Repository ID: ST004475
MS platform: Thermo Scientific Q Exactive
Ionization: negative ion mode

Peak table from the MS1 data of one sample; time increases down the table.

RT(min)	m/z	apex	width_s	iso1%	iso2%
4.43	95.050	5.8e4	14	-	-
4.43	83.050	4.8e4	9	-	-
4.43	155.083	4.6e4	27	-	-
4.43	201.049	4.4e4	9	-	-
4.43	139.051	4.2e4	15	-	-
4.43	87.020	4.1e4	19	-	-
4.43	161.884	4.0e4	11	-	-
4.43	315.181	3.5e4	24	-	-
4.43	269.139	3.4e4	10	-	-
4.43	283.155	3.3e4	10	-	-
4.43	173.009	3.2e4	28	-	-
4.43	343.176	3.1e4	6	-	-
4.44	125.007	3.2e5	11	-	-
4.44	198.075	3.1e5	30	8	-
4.44	113.061	2.9e5	11	-	-
4.44	259.118	2.7e5	46	15	-
4.44	277.129	1.7e5	52	-	-
4.44	265.075	1.3e5	13	-	-
4.44	363.203	1.0e5	9	-	-
4.44	187.003	8.6e4	9	-	-
4.44	137.061	6.3e4	12	-	-
4.44	315.145	6.3e4	9	-	-
4.44	180.033	5.9e4	11	-	-
4.44	329.160	5.4e4	11	-	-
4.44	379.197	5.3e4	11	-	-
4.44	349.187	5.3e4	19	-	-
4.44	437.239	5.1e4	10	-	-
4.44	85.004	4.9e4	15	-	-
4.44	421.244	4.7e4	11	-	-
4.44	303.181	4.5e4	10	-	-
4.44	195.102	4.2e4	9	-	-
4.44	287.150	3.9e4	15	-	-
4.44	151.076	3.9e4	12	-	-
4.44	84.022	3.8e4	8	-	-
4.44	280.957	3.4e4	14	-	-
4.44	123.009	3.3e4	18	-	-
4.44	519.347	3.2e4	4	-	-
4.44	285.134	3.1e4	9	-	-
4.45	143.991	2.0e5	12	-	-
4.45	150.002	1.5e5	164	-	-
4.45	123.057	1.3e5	40	-	-
4.45	273.134	1.1e5	18	-	-
4.45	305.160	1.0e5	10	-	-
4.45	291.145	9.9e4	21	-	-
4.45	289.129	9.3e4	22	-	-
4.45	215.051	8.9e4	14	-	-
4.45	219.087	8.0e4	13	-	-
4.45	136.017	7.7e4	173	-	-
4.45	335.171	7.7e4	11	-	-
4.45	198.954	7.5e4	12	-	-
4.45	164.042	7.0e4	54	-	-
4.45	108.046	5.8e4	119	-	-
4.45	195.077	5.1e4	20	-	-
4.45	133.992	5.0e4	14	-	-
4.45	247.118	4.6e4	27	-	-
4.45	405.213	4.4e4	11	-	-
4.45	98.949	4.3e4	57	-	-
4.45	235.119	4.3e4	12	-	-
4.45	230.103	4.2e4	11	-	-
4.45	319.176	4.1e4	9	-	-
4.45	139.040	4.0e4	104	-	-
4.45	165.067	3.6e4	22	-	-
4.45	359.207	3.6e4	4	-	-
4.45	331.140	3.5e4	11	-	-
4.45	80.965	3.3e4	11	-	-
4.45	225.113	3.3e4	21	-	-
4.45	255.197	3.1e4	17	-	-
4.45	231.124	3.1e4	17	-	-
4.45	313.165	3.1e4	4	-	-
4.46	208.985	3.5e5	50	-	-
4.46	140.964	2.2e5	3	-	-
4.46	102.020	1.3e5	14	-	-
4.46	121.972	1.2e5	28	-	-
4.46	146.025	7.2e4	126	-	-
4.46	139.015	5.5e4	21	-	-
4.46	161.885	5.4e4	10	-	-
4.46	261.134	5.3e4	14	-	-
4.46	391.197	5.0e4	11	-	-
4.46	140.987	3.6e4	22	-	-
4.46	433.244	3.5e4	9	-	-
4.46	213.113	3.3e4	4	-	-
4.47	231.087	1.5e5	47	-	-
4.47	389.218	3.7e4	12	-	-
4.47	319.140	3.3e4	15	-	-
4.47	127.007	3.2e4	10	-	-
4.47	438.198	3.2e4	12	-	-
4.47	125.014	3.1e4	11	-	-
4.48	120.017	4.8e4	15	-	-
4.48	127.015	3.4e4	46	-	-
4.48	141.030	3.0e4	19	-	-
4.49	146.908	3.3e5	61	-	-
4.49	204.970	3.4e4	15	-	-
4.49	124.040	3.3e4	42	-	-
4.50	176.984	3.4e4	27	-	-
4.50	183.037	3.3e4	14	-	-
4.51	181.009	6.7e4	32	-	-
4.52	74.024	6.3e4	23	-	-
4.55	182.920	7.5e4	6	-	-
4.56	288.013	6.0e4	48	-	-
4.56	311.975	3.7e4	48	-	-
4.58	83.050	3.9e4	9	-	-
4.60	182.921	1.3e5	28	-	-
4.62	140.963	2.9e5	7	-	-
4.62	114.936	1.5e5	2	-	-
4.63	141.070	3.0e5	6	-	-
4.63	302.155	9.2e4	15	-	-
4.63	353.007	3.2e4	14	-	-
4.66	254.982	1.7e5	25	-	-
4.66	105.019	3.1e4	12	-	-
4.69	141.071	2.6e5	6	-	-
4.69	124.052	1.4e5	6	-	-
4.70	140.964	3.0e5	4	-	-
4.70	238.095	5.6e4	33	-	-
4.70	142.998	3.4e4	14	-	-
4.70	275.108	3.3e4	17	-	-
4.72	310.091	3.0e5	13	-	-
4.72	239.087	3.0e4	22	-	-
4.73	140.963	2.6e5	4	-	-
4.73	123.963	1.3e5	4	-	-
4.73	116.031	8.9e4	4	-	-
4.73	184.919	7.2e4	49	-	-
4.73	423.175	4.9e4	13	-	-
4.73	299.069	4.6e4	39	-	-
4.75	182.921	1.5e5	11	-	-
4.75	116.112	9.4e4	5	-	-
4.75	246.056	6.6e4	31	-	-
4.76	248.196	6.1e4	18	-	-
4.76	91.031	4.2e4	6	-	-
4.77	103.025	4.3e4	35	-	-
4.78	274.068	4.9e4	39	-	-
4.78	319.094	3.1e4	19	-	-
4.79	114.936	1.6e5	12	-	-
4.79	146.046	9.4e4	24	-	-
4.80	182.921	1.6e5	14	-	-
4.80	91.031	4.7e4	7	-	-
4.82	247.946	6.4e4	34	-	-
4.83	242.052	5.4e4	39	-	-
4.83	204.970	3.6e4	12	-	-
4.84	261.067	6.5e4	30	-	-
4.86	114.936	1.4e5	4	-	-
4.87	116.032	5.1e4	14	-	-
4.87	120.987	3.8e4	19	-	-
4.92	91.031	4.7e4	4	-	-
4.93	179.919	3.8e4	54	-	-
4.96	248.197	5.6e4	28	-	-
4.96	91.031	4.3e4	4	-	-
4.98	204.970	4.1e4	3	-	-
4.99	203.930	3.1e4	36	-	-
5.00	134.036	4.0e4	46	-	-
5.02	83.050	3.8e4	11	-	-
5.04	154.051	3.2e4	11	-	-
5.06	182.921	1.4e5	4	-	-
5.08	157.872	1.7e5	62	-	-
5.08	212.068	4.4e4	37	-	-
5.09	114.936	1.7e5	5	-	-
5.09	148.906	1.2e5	43	-	-
5.09	213.015	7.0e4	39	-	-
5.11	141.070	3.5e5	6	-	-
5.11	171.958	2.1e5	64	-	-
5.11	182.921	1.6e5	3	-	-
5.11	185.156	1.1e5	19	-	-
5.11	337.044	4.6e4	16	-	-
5.12	160.935	1.9e5	58	-	-
5.12	157.871	9.5e4	39	-	-
5.12	213.150	7.5e4	26	-	-
5.12	210.076	6.4e4	36	-	-
5.12	288.053	5.3e4	39	-	-
5.12	148.052	4.2e4	22	-	-
5.12	370.156	3.5e4	30	-	-
5.12	390.294	3.3e4	52	-	-
5.12	393.142	3.1e4	9	-	-
5.13	289.050	2.2e5	36	-	-
5.13	108.029	1.0e5	15	-	-
5.13	373.125	6.6e4	11	-	-
5.13	243.082	5.5e4	36	-	-
5.13	87.027	5.1e4	28	-	-
5.13	187.072	4.7e4	14	-	-
5.13	229.144	3.3e4	30	-	-
5.13	231.098	3.1e4	5	-	-
5.14	378.142	3.0e5	12	-	-
5.14	247.068	2.6e5	38	-	-
5.14	154.062	2.6e5	36	-	-
5.14	242.176	2.0e5	9	13	-
5.14	75.000	1.1e5	31	-	-
5.14	179.056	8.3e4	37	-	-
5.14	159.939	7.6e4	59	-	-
5.14	83.001	7.5e4	13	-	-
5.14	91.031	5.9e4	10	-	-
5.14	285.001	4.7e4	34	-	-
5.14	92.063	4.3e4	33	-	-
5.14	564.233	4.2e4	12	-	-
5.14	104.035	3.8e4	30	-	-
5.14	170.082	3.7e4	24	-	-
5.14	376.134	3.6e4	16	-	-
5.14	80.917	3.4e4	45	-	-
5.15	327.100	1.4e5	34	-	-
5.15	131.045	9.7e4	36	-	-
5.15	381.150	9.1e4	10	-	-
5.15	156.027	6.8e4	34	-	-
5.15	123.858	6.0e4	24	-	-
